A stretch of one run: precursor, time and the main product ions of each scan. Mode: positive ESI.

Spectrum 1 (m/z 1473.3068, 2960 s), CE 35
strong (>30%): 791.0045 1254.3596 1321.7740 1392.1458
medium (5-30%): 574.0554 716.7134 908.1617 954.4460 1236.2273 1340.3821 1406.4225

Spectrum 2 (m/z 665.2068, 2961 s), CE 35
strong (>30%): 271.0924 433.0606
medium (5-30%): 503.2765 519.2195
weak (<5%): 313.1578 646.5102 647.2269

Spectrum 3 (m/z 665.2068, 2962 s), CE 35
strong (>30%): 271.0770 433.1450
medium (5-30%): 272.1467 434.0319 503.2598 630.3067 633.3312 647.2972
weak (<5%): 377.2162 486.4684 504.3189 519.0376 606.2601 634.6357 648.3672

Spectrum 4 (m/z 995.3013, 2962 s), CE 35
strong (>30%): 519.2629
medium (5-30%): 433.1606 747.3091
weak (<5%): 976.4821

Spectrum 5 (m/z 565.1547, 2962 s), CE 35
strong (>30%): 271.1479 433.2128
medium (5-30%): 232.1624 317.1651 350.9946 403.3606 410.4842 462.3763 505.5120 509.8536 520.4522 521.3394 528.3521 546.2531 547.4518
weak (<5%): 289.2348 339.3293 340.6527 359.4208 378.9016 548.3333

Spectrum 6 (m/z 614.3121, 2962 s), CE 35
strong (>30%): 595.3289 596.3315
medium (5-30%): 237.0807 239.2480 289.0367 348.0192 360.0902 407.2679 408.3466 415.9448 420.2647 422.2844 432.2572 437.4105 445.3693 448.4656 449.4326 451.3209 466.7254 467.3481 477.3485 478.2400 481.5679 485.4109 489.7534 517.5813 523.2457 531.9800 560.5833 568.7726 569.4420 570.3834 576.3383 583.4132 584.0514 592.2389

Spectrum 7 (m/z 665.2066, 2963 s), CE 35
strong (>30%): 271.0882 272.0649 433.0699 434.1262
medium (5-30%): 503.2443 504.2618
weak (<5%): 647.3532

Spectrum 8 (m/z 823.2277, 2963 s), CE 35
strong (>30%): 271.0897 519.1853
medium (5-30%): 272.1028 433.1568 520.1818 575.2392
weak (<5%): 475.1689 805.2142

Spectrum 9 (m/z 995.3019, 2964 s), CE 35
strong (>30%): 519.1587
medium (5-30%): 433.0785 729.1269 747.2821
weak (<5%): 349.1831 977.3767

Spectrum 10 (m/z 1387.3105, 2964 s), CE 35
strong (>30%): 719.6438 924.6278 946.3342 1027.4266 1082.2979 1186.2214 1241.6279 1298.5234 1353.4792
medium (5-30%): 1300.7273

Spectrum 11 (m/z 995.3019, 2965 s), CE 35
strong (>30%): 519.1495
medium (5-30%): 433.2039 520.1763 747.2664
weak (<5%): 748.2363 977.3289

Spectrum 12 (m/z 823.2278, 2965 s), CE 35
strong (>30%): 271.0457 519.1417
medium (5-30%): 272.0847 433.1141 520.2628 575.2399

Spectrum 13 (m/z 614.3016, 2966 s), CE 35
strong (>30%): 450.3505 477.9921 595.2435 596.4644
medium (5-30%): 271.2314 300.0152 307.1526 321.1934 382.2627 398.6945 420.3604 433.3815 434.2289 438.1591 445.1157 449.3652 451.2612 457.5562 481.5521 513.3223 515.3271 522.8185 523.7515 531.4792 535.5255 538.9544 541.1072 553.6451 568.5043 569.3500 570.4821 571.6221 578.4053 583.1104 585.4756 597.6121

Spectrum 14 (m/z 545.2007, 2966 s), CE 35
strong (>30%): 291.1537 323.1987
medium (5-30%): 161.0771 383.3461 485.2388 501.2880 503.2990 515.4748 526.3514 527.3889
weak (<5%): 265.0435 391.2545 415.3269 482.5298 483.2470 500.1115 504.8087 512.6177 517.0274 536.7168

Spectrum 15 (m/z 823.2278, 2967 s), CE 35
strong (>30%): 271.0891 272.0811 519.1931 520.1622
medium (5-30%): 434.1172 521.1317 576.2852
weak (<5%): 273.1136 433.0900 476.1958 575.3298 806.2678

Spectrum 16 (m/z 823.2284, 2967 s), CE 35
strong (>30%): 271.0947 272.1059 519.1799 520.1730
medium (5-30%): 433.1473 434.1453 521.1671 576.3489
weak (<5%): 806.1983

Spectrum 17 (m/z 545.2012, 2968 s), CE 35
strong (>30%): 291.0755 323.2081
medium (5-30%): 160.9915 260.1170 383.1926 485.1512 515.5837 526.3067 527.2567
weak (<5%): 199.0202 347.4307 396.8389 512.3488 513.5590

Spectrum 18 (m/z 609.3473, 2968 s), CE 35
strong (>30%): 271.1694 272.0878 433.2498 456.3654 581.3849 591.5139
medium (5-30%): 239.2219 273.1645 289.3436 415.2812 416.2009 437.5264 444.2259 455.0311 459.9399 462.1100 476.2484 477.2397 486.1694 503.6848 523.0665 536.3557 537.7302 539.7938 542.7599 546.4690 547.3246 555.2172 565.1859 565.8940 567.3086 577.2437 590.5293 592.2694 594.0858 599.7492

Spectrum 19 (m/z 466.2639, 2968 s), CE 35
strong (>30%): 295.0490 317.1975 448.3152
medium (5-30%): 259.1637 269.0627 277.1099 294.2627 299.2563 302.8270 312.1792 312.9513 330.0503 337.2858 398.2552 429.1282 447.3268 449.3629
weak (<5%): 200.8901 240.9697 268.3205 285.8738 291.9402 301.6947 304.2027 319.2500 364.3033 377.2931 385.2119 391.3303 402.0657 405.7801 420.2880 421.1579 431.0706 438.3530

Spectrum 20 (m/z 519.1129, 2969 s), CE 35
strong (>30%): 271.0678
medium (5-30%): 433.0981
weak (<5%): 475.1121 501.2942

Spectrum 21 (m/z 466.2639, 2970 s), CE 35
strong (>30%): 258.9143 295.1399 317.0566 448.3653
medium (5-30%): 258.2173 299.1936 313.0198 319.2737 330.0928 337.2541 398.2318 447.3810 449.2697 458.0359
weak (<5%): 137.0703 302.0660 312.2490 343.3701 420.2523 421.1953 430.0890

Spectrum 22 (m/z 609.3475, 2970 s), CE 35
strong (>30%): 271.1478 272.1680 273.1104 433.3049 477.1419 576.4803 577.4703 581.4628 591.4210
medium (5-30%): 204.1912 307.0851 315.3203 335.2142 339.0081 360.2332 370.3875 381.3391 416.5040 428.3354 434.9282 438.2878 446.4658 447.4564 479.2419 485.3529 526.5493 528.4938 536.4588 544.9887 563.6086 564.3436 565.2766 566.4028 575.2234 590.4101 592.5349

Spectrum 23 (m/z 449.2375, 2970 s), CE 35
strong (>30%): 287.0854 430.4613 431.3738
medium (5-30%): 191.0811 223.1502 253.2281 254.2529 298.8777 301.0300 303.3203 309.3093 317.3058 329.0996 345.3578 351.8133 358.9382 367.2357 368.0637 381.2123 383.3717 385.2375 386.3864 387.3648 389.2503 390.2327 393.4069 395.4824 402.9641 405.1081 412.4191 413.3539 415.4519 416.6953 432.2749 439.7964
weak (<5%): 324.1590

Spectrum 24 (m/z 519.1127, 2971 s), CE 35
strong (>30%): 271.0421
medium (5-30%): 433.0924
weak (<5%): 501.2056

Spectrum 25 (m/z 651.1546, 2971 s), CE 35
strong (>30%): 271.0638 519.1480
weak (<5%): 433.0381 565.1247

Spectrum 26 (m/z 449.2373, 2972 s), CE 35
strong (>30%): 287.0916 317.0905 430.2455 431.2147
medium (5-30%): 257.2181 269.1206 301.1406 308.0320 324.2143 328.2845 329.2413 329.9723 345.1872 371.8989 376.1868 381.2365 386.4119 387.4068 398.7248 401.2799 404.2464 405.3195 407.2379 413.2571 434.3006 440.1302
weak (<5%): 177.1668 183.1907 243.2952 271.0193 298.3260 360.7455 367.4238 395.2159 417.2294 433.4065

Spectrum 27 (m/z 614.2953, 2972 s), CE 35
strong (>30%): 478.2057 595.3743 596.3984
medium (5-30%): 289.1323 307.2535 319.2012 420.3146 434.3997 437.4839 446.4059 448.3253 449.4126 450.2513 451.4036 452.1533 467.1653 479.3255 485.2919 511.4681 539.3245 552.3435 554.3983 569.3580 570.4359 573.2504 597.1581
weak (<5%): 277.0287 364.3629 403.0914 410.4230 432.0968 445.4445 567.2936 575.2322 583.6947

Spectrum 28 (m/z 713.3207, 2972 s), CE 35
strong (>30%): 581.2345 588.5878 669.1269 694.4283 698.0057
medium (5-30%): 208.1669 231.2542 238.8487 324.9812 368.1888 382.4202 412.3975 427.1061 428.2643 431.5305 437.2357 442.4333 446.5205 451.2117 481.2395 507.4409 534.9596 537.4614 538.2477 548.4728 550.1529 577.5735 583.8549 598.3109 613.5442 633.7336 650.3156 667.5663 681.4592 685.3663 695.7579

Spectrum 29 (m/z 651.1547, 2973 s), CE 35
strong (>30%): 271.0860 519.1433
weak (<5%): 433.1436 475.1208 565.2260

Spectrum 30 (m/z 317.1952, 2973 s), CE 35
strong (>30%): 137.0509 162.9594 263.1837 281.1093 299.1257
medium (5-30%): 144.9231 146.9513 203.1809 245.1514
weak (<5%): 127.0412 129.0452 173.0262 185.1297 191.1665 209.0862 217.1570 227.1274 302.1368

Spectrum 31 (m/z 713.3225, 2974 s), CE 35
strong (>30%): 396.8459 437.3666 506.3068 533.3564 534.7742 537.4341 669.6767 694.4903 695.4095
medium (5-30%): 261.1995 270.7897 299.9828 332.9919 367.4263 391.0829 417.3965 463.4535 464.4502 512.5182 518.3113 532.2720 550.2817 559.6807 572.4206 581.2281 584.6082 610.4919 615.7072 640.3008 664.3404 665.9904 667.5530 668.4508 676.3366 677.5605 681.4435

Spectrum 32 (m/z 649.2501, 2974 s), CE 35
strong (>30%): 271.1487 501.1656 605.4236 630.5082 631.3524
medium (5-30%): 431.0508 464.1234 473.0953 483.2186 491.4281 506.2781 517.1930 544.3217 562.2220 563.2043 567.2430 583.7794 587.1717 595.3867 603.3408 604.4689 612.3578 613.3923 616.0052 617.1413
weak (<5%): 219.0054 291.0492 397.9573 400.2885 450.1714 456.2280 484.2634 499.3690 523.2131 594.3000 601.4217

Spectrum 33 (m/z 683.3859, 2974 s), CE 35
strong (>30%): 301.1672 302.1056 303.0850 551.2019
medium (5-30%): 285.9903 287.0589 464.5046 507.1487 549.1522 550.3561 597.2786 665.1562
weak (<5%): 258.1594 288.1237 463.1335 596.5700

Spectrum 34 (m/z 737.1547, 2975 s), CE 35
strong (>30%): 271.0864 519.1507 605.1696
medium (5-30%): 651.2657
weak (<5%): 433.2516

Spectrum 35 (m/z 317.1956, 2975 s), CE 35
strong (>30%): 137.1000 263.1158 281.1343 299.1144
medium (5-30%): 145.0535 147.0046 162.9958 245.1070
weak (<5%): 127.0110 129.1315 173.1821 180.9123 185.2284 203.1535 227.2348 233.0840

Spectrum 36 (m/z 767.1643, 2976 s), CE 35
strong (>30%): 301.1110 549.1618
medium (5-30%): 258.1125 519.2645 609.3119 681.2117 722.9370 748.4682
weak (<5%): 463.3234 505.1580 591.1118 705.3493 749.3837

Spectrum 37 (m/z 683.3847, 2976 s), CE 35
strong (>30%): 301.1295 302.0903 303.1297 550.1273 551.1569
medium (5-30%): 259.1717 286.0735 287.1657 288.1662 465.1414 549.1732 596.2637 597.2565 665.4672
weak (<5%): 258.0651 464.0568 594.8187

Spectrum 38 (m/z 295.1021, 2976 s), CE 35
strong (>30%): 115.0367 259.2745 277.1173
medium (5-30%): 97.0093 133.0140 145.0172 163.0396 169.0453 175.0342 216.9825 222.9506 235.2385 241.1393 249.1453 263.2397 267.0650 276.1805 281.2192 285.2769 295.1028
weak (<5%): 127.0161 137.0249 149.1682 185.0521 199.0759 201.0373 207.0793 211.1406 231.1642 238.1718 239.0761 248.2213 251.2153 253.1625

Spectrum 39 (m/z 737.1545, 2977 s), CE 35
strong (>30%): 271.0645 605.2689
medium (5-30%): 519.1570 651.2413

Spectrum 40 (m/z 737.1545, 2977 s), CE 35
strong (>30%): 271.1138 519.1704 605.2048
medium (5-30%): 272.1089 606.1753 651.1769
weak (<5%): 520.2469

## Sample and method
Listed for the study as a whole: Petroselinum crispum, blank sample
MS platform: LTQ-FT (Thermo Fisher Scientific)
Sample: cultivar: Paramount; organism: Petroselinum crispum; tissue: shoot
Title: LC-MS analysis of parsley
